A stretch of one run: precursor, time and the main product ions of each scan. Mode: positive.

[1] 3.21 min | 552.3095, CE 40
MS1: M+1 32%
142.9389 (100), 301.7901 (17), 113.1027 (10), 366.0541 (10), 59.0612 (8), 113.1414 (8), 182.0050 (8), 114.0025 (8), 375.3103 (8), 159.1512 (7)

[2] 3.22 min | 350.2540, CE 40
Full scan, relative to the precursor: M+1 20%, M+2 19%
171.1201 (100), 105.0737 (83), 133.1047 (76), 350.2551 (38), 115.0949 (18), 109.0328 (17), 151.0970 (16), 301.7798 (16), 113.0603 (16), 143.0892 (15), 218.1589 (15), 301.8126 (13), 215.7685 (12), 283.3250 (11), 148.0658 (11), 135.0835 (11), 156.1216 (10), 108.9507 (10), 129.9288 (9), 170.8589 (9)

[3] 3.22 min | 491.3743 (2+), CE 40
89.0604 (100), 133.0864 (51), 177.1131 (31), 71.0867 (25), 73.0294 (20), 301.8116 (19), 85.1022 (19), 301.7766 (18), 221.1384 (17), 765.2915 (12), 87.0454 (12), 210.1867 (12), 95.8451 (10), 857.5183 (10), 118.2188 (9), 117.8086 (9), 269.7726 (9), 157.0218 (9), 108.1991 (8), 147.9424 (8)

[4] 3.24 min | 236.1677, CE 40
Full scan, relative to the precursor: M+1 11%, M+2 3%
104.0713 (100), 236.1684 (52), 56.0504 (33), 171.1207 (15), 133.1053 (14), 105.0740 (14), 135.0841 (8), 107.0531 (8), 57.0346 (4), 93.0385 (4)

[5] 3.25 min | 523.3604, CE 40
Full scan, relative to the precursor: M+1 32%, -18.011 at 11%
523.3631 (100), 301.7931 (35), 184.0736 (14), 303.9829 (9), 310.2439 (7)

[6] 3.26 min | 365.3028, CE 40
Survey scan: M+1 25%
365.3041 (100), 301.7978 (9), 69.0709 (6), 101.9959 (4), 276.1413 (4)

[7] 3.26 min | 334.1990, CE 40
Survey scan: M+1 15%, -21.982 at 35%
334.2000 (100), 192.0639 (6), 301.7849 (5), 219.9337 (3), 86.0795 (3)

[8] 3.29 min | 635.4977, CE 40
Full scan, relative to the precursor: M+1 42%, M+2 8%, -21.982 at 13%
250.1781 (100), 301.7773 (10), 233.8398 (8), 622.3781 (7), 102.0721 (7)

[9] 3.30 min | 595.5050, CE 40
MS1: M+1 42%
210.1857 (100), 301.7769 (53), 59.0612 (36), 81.0711 (30), 433.0020 (25)

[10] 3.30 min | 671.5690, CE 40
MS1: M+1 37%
59.0613 (100), 301.7798 (14), 260.2209 (4), 88.1128 (4), 203.1432 (4)

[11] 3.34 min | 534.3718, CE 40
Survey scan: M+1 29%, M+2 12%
377.1891 (100), 489.3147 (90), 321.1258 (89), 265.0623 (83), 433.2512 (77), 57.0709 (48), 301.7791 (28), 59.0615 (21), 497.0512 (21), 95.0503 (19), 63.9828 (17), 65.9886 (16)

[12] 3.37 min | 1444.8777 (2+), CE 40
270.1817 (100), 199.1806 (90), 227.1756 (81), 383.2650 (46), 301.7946 (44), 369.2486 (40), 225.1602 (40), 284.1981 (35), 256.1674 (35), 213.1601 (33), 228.1345 (30), 1446.7561 (28), 1232.8279 (26), 1375.7211 (24), 1233.8395 (23), 426.2682 (23), 350.1519 (21), 239.1758 (21), 260.1424 (21), 1437.8202 (20), 277.1547 (20), 595.4105 (20)

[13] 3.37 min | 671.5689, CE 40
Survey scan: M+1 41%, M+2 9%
59.0613 (100), 110.0721 (5), 301.8037 (4), 301.7672 (3), 243.1091 (3), 540.7731 (2), 381.1974 (2)

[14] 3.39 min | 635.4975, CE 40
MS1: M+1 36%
250.1784 (100), 301.7918 (28), 569.9182 (10), 357.6987 (10), 134.8789 (10), 170.9500 (9)

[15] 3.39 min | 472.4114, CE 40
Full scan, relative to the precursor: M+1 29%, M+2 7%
59.0613 (100), 88.1130 (8), 301.7798 (3), 102.1282 (2)

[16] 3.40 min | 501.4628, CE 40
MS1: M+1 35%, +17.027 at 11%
88.1129 (100), 301.7926 (7), 102.1283 (4), 58.0067 (3)

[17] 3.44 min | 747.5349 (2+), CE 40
184.0735 (100), 125.0002 (21), 185.0771 (15), 133.0863 (15), 177.1126 (11), 301.7919 (8), 199.1259 (8), 117.0917 (7), 1233.8894 (5), 222.0583 (4), 1211.1914 (4), 729.5182 (4), 154.4994 (4)

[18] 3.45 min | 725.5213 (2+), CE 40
133.0862 (100), 177.1121 (76), 301.8001 (47), 221.1394 (41), 117.0921 (22), 159.1036 (20), 331.1725 (19), 239.8722 (19), 246.8281 (18), 141.7049 (18), 283.1166 (18), 199.1244 (17), 155.0989 (17), 234.4147 (16), 159.2140 (15)

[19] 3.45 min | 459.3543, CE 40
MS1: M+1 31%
59.0613 (100), 301.7999 (22), 144.4144 (5)

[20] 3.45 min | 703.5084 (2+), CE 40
133.0862 (100), 177.1123 (41), 221.1393 (23), 301.7751 (22), 406.4077 (20), 184.0740 (17), 199.1257 (16), 703.5015 (16), 117.0916 (13), 251.6628 (10), 351.3710 (10), 129.0619 (9), 138.2958 (9), 240.0975 (9), 139.3615 (9), 121.9856 (7)

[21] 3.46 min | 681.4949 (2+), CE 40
133.0861 (100), 177.1126 (43), 221.1386 (22), 199.1257 (15), 117.0913 (14), 175.0958 (13), 243.1512 (12), 1146.0288 (11), 521.5458 (11), 618.5289 (10), 206.6505 (10), 143.4061 (9), 107.4576 (9), 115.1607 (9), 173.1425 (9), 94.3497 (9)

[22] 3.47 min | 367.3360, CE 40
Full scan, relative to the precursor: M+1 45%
367.3344 (100), 81.0706 (61), 301.7785 (54), 95.0862 (41), 301.8103 (39), 67.0549 (33), 139.8813 (31), 277.1992 (29), 235.2689 (27)

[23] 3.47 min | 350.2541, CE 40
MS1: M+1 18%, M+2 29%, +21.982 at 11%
171.1202 (100), 105.0738 (89), 133.1047 (77), 301.7816 (38), 350.2537 (37), 218.1572 (18), 143.0894 (16), 113.0601 (15), 107.0531 (14), 257.9114 (11), 229.1951 (11)

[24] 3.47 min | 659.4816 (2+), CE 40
133.0862 (100), 177.1125 (49), 221.1391 (23), 199.1242 (19), 301.8047 (12), 273.8135 (9), 117.0909 (9), 125.1524 (9), 132.8489 (8), 142.4639 (8), 95.8389 (8), 204.2694 (8)

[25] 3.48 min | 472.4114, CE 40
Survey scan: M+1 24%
59.0613 (100), 88.1130 (12), 301.7936 (6), 102.1285 (6)

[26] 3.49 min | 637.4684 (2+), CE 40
89.0604 (100), 133.0862 (71), 177.1129 (50), 301.7892 (26), 221.1393 (16), 117.0912 (12), 199.1255 (12), 215.7058 (9), 407.7771 (8), 88.1127 (8), 999.9691 (8), 725.8701 (7), 160.1534 (7)

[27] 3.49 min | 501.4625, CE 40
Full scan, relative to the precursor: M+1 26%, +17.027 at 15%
88.1128 (100), 71.0865 (5), 121.7650 (4), 96.6111 (4), 129.1505 (3), 255.3263 (3), 200.2839 (3)

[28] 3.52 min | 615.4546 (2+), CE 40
89.0605 (100), 133.0862 (60), 177.1129 (27), 85.1021 (14), 87.0452 (14), 301.7850 (12), 199.1260 (11), 102.0687 (9), 221.1389 (9), 131.0705 (8), 790.3378 (8), 277.9204 (7), 243.1533 (7), 117.0915 (7), 178.7826 (7), 559.2222 (6), 452.6262 (6), 293.1909 (6), 445.9807 (6), 285.7414 (6), 120.8317 (6)

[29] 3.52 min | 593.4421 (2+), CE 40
89.0605 (100), 133.0864 (64), 177.1124 (27), 87.0448 (18), 221.1396 (16), 85.1020 (15), 117.0915 (10), 301.8073 (9), 301.7729 (8), 530.6644 (7), 235.9686 (6), 199.1261 (6), 353.4769 (6), 97.1016 (6), 486.5209 (6), 175.0955 (6), 93.0704 (5), 102.0675 (5), 164.1027 (5), 99.7567 (5), 506.4406 (5)

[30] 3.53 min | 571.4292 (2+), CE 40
89.0605 (100), 133.0865 (52), 177.1122 (29), 87.0447 (14), 199.1252 (12), 221.1381 (12), 301.7914 (10), 85.1021 (10), 117.0919 (6), 509.6796 (6), 243.1513 (6), 994.4595 (6), 969.1638 (5), 104.8921 (5), 228.1772 (5), 314.5535 (5), 111.1177 (5), 83.0864 (5), 202.3313 (5), 79.6481 (5)

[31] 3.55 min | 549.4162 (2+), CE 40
89.0605 (100), 133.0862 (56), 177.1131 (29), 85.1022 (18), 87.0453 (15), 221.1394 (10), 301.8015 (10), 199.1254 (9), 97.1021 (8), 591.3556 (7), 425.2805 (6), 175.0133 (6), 256.8311 (6), 403.5657 (5), 393.9569 (5), 238.8924 (5)

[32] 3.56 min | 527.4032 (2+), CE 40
89.0605 (100), 133.0861 (50), 177.1124 (22), 221.1390 (16), 73.0293 (14), 87.0448 (13), 85.1020 (12), 199.1259 (11), 243.1528 (9), 88.7160 (8), 97.1016 (8), 301.7824 (8), 327.2028 (8), 117.0914 (7), 102.0685 (7), 399.1170 (7)

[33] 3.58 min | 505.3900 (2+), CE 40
89.0604 (100), 133.0862 (48), 301.7774 (33), 71.0865 (27), 177.1126 (22), 73.0292 (20), 87.0448 (16), 362.2231 (13), 221.1395 (12), 199.1249 (11), 85.1018 (11), 158.1536 (10), 97.1016 (9), 354.2501 (9), 761.2704 (8), 341.3436 (8), 817.4245 (7), 484.1011 (7)

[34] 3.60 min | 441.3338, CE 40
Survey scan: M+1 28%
441.3392 (100), 301.8062 (9), 301.7724 (8), 419.1039 (6), 138.0060 (5)

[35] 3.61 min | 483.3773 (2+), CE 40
89.0605 (100), 133.0864 (55), 177.1131 (28), 71.0866 (25), 301.8048 (24), 199.1257 (16), 73.0294 (13), 283.1746 (13), 301.7666 (12), 284.1777 (10), 547.3365 (10), 86.4480 (9), 80.0550 (9), 102.1287 (9), 76.9840 (8), 261.9973 (8), 589.4642 (8), 397.9046 (8), 215.3737 (8), 209.9476 (8), 233.9469 (8), 138.7324 (8)

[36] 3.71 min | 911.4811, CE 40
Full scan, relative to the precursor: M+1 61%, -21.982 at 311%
124.9380 (100), 911.4830 (62), 509.2046 (48), 142.9485 (33), 198.9751 (25), 301.7850 (16), 527.2149 (14), 176.9928 (9), 373.2110 (4), 223.8564 (3), 84.9701 (3)

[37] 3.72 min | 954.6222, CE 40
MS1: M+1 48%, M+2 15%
88.1128 (100), 385.2738 (3)

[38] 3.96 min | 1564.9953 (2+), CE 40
308.1986 (100), 421.2806 (89), 301.7890 (73), 1566.9512 (51), 227.1759 (48), 2058.2441 (48), 534.3647 (45), 393.2855 (38), 676.4468 (37), 266.1505 (37), 284.1973 (37), 605.4002 (37), 1406.9139 (34), 1528.4731 (33), 324.2271 (33), 383.2660 (30), 642.2756 (28), 270.1814 (26), 422.2825 (26), 379.2358 (24), 1527.9945 (23), 1789.0828 (22)

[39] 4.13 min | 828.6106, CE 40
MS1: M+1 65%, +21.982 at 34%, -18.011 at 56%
184.0737 (100), 86.0972 (30), 125.0003 (21), 60.0817 (6), 301.7812 (6), 71.0739 (4), 104.1076 (3), 98.9851 (3)

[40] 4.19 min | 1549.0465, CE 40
184.0736 (100), 125.0001 (20), 728.5229 (16), 729.5261 (13), 185.0771 (6)

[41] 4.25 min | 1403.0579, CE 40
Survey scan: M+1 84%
184.0736 (100), 125.0001 (18), 728.5231 (12), 675.5447 (8), 1403.0634 (5), 98.9848 (4), 104.1076 (3), 911.5908 (2)

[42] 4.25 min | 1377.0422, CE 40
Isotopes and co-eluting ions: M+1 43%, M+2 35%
184.0735 (100), 125.0001 (20), 702.5086 (11), 675.5444 (8), 1377.0443 (5), 98.9847 (5), 104.1076 (3), 885.5778 (2)

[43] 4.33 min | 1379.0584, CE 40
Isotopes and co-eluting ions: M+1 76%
184.0735 (100), 125.0001 (19), 678.5074 (10), 701.5626 (7), 1379.0604 (5), 98.9847 (5), 104.1075 (3)

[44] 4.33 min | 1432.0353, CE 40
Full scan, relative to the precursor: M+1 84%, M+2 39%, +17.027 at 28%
184.0736 (100), 125.0002 (21), 678.5076 (15), 754.5392 (15), 1432.0421 (10), 98.9848 (5), 104.1077 (2)

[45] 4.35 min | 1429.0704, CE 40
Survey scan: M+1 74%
184.0735 (100), 125.0001 (19), 728.5231 (8), 1429.0712 (7), 701.5631 (6), 98.9848 (5), 104.1076 (2), 185.0770 (2), 678.5078 (2), 679.5123 (2), 751.5717 (2)

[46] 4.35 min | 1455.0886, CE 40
184.0736 (100), 125.0001 (19), 754.5386 (9), 1455.0898 (8), 701.5616 (5), 678.5096 (3), 104.1077 (2), 185.0771 (2)

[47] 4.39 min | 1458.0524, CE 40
184.0735 (100), 125.0001 (23), 755.5421 (10), 704.5234 (9), 754.5386 (9), 705.5270 (9), 185.0769 (7), 104.1077 (2)

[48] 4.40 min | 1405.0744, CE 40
184.0736 (100), 125.0002 (18), 704.5235 (11), 701.5602 (8), 1405.0754 (6), 98.9848 (4), 104.1076 (3), 887.5922 (2)

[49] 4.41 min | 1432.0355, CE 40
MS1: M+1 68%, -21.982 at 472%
184.0735 (100), 125.0001 (22), 728.5224 (9), 704.5234 (9), 729.5261 (9), 705.5268 (9), 185.0770 (7), 98.9848 (6), 104.1076 (2)

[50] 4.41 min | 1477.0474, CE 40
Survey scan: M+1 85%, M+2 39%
184.0736 (100), 704.5233 (29), 125.0001 (21)

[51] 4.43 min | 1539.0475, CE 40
184.0736 (100), 125.0001 (20), 704.5235 (17), 705.5262 (17), 185.0771 (6)

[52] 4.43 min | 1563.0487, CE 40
184.0735 (100), 704.5233 (29), 125.0001 (21)

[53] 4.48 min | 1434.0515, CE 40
184.0732 (100), 124.9999 (21), 730.5378 (15), 704.5224 (15), 1434.0533 (11), 98.9847 (5), 104.1074 (2)

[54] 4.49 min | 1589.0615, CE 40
184.0735 (100), 704.5231 (32), 125.0001 (19)

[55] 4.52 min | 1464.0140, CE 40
184.0736 (100), 125.0001 (20), 730.5387 (16), 704.5235 (13), 185.0768 (4), 732.5463 (3), 731.5421 (3), 186.0779 (2)

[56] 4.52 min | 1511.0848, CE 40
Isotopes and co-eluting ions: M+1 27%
184.0736 (100), 125.0001 (22), 1511.0897 (11), 730.5386 (10), 781.5574 (10), 780.5544 (9), 731.5426 (9), 185.0769 (7), 104.1075 (2)

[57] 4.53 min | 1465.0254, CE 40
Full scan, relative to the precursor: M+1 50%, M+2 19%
184.0735 (100), 125.0001 (20), 731.5422 (12), 730.5391 (11), 185.0770 (8), 704.5237 (8), 705.5266 (7)

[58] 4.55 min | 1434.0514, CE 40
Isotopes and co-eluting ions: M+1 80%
184.0735 (100), 125.0001 (21), 730.5386 (17), 704.5231 (16), 1434.0544 (12), 98.9848 (5), 104.1075 (2)

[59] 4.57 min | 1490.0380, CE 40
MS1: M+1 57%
184.0735 (100), 730.5385 (38), 125.0001 (22)

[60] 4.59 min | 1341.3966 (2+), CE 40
211.1443 (100), 310.2125 (50), 933.6150 (40), 1252.8405 (39), 199.1807 (38), 1749.1853 (36), 228.1344 (35), 763.5079 (34), 1748.1852 (33), 227.1755 (32), 242.1499 (30), 862.5774 (29), 1103.7158 (29), 1253.8452 (27), 559.3610 (26), 1202.7856 (25), 1820.2258 (24), 1203.7980 (23), 1315.8726 (22), 341.2192 (22), 537.3339 (21), 373.2811 (21)

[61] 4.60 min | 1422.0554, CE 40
184.0735 (100), 125.0001 (23), 731.5419 (9), 692.5230 (9), 730.5389 (8), 693.5257 (8), 185.0769 (7), 98.9848 (6), 104.1075 (2)

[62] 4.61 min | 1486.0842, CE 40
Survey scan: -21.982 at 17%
184.0735 (100), 125.0001 (22), 756.5545 (9), 757.5575 (9), 730.5386 (9), 731.5416 (8), 185.0767 (7), 104.1075 (2)

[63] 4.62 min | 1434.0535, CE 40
184.0734 (100), 125.0000 (21), 704.5226 (9), 731.5415 (9), 705.5261 (9), 730.5381 (9), 185.0766 (7), 98.9847 (5)

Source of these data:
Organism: Homo sapiens
Instrument: Thermo Q Exactive HF hybrid Orbitrap
Study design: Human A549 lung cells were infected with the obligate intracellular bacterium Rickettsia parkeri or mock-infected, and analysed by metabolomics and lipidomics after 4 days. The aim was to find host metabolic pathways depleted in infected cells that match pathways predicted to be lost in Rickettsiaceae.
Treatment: mock infection (DMEM only)
Material: A549 cells
Time: 4 days
Strain: A549
Title: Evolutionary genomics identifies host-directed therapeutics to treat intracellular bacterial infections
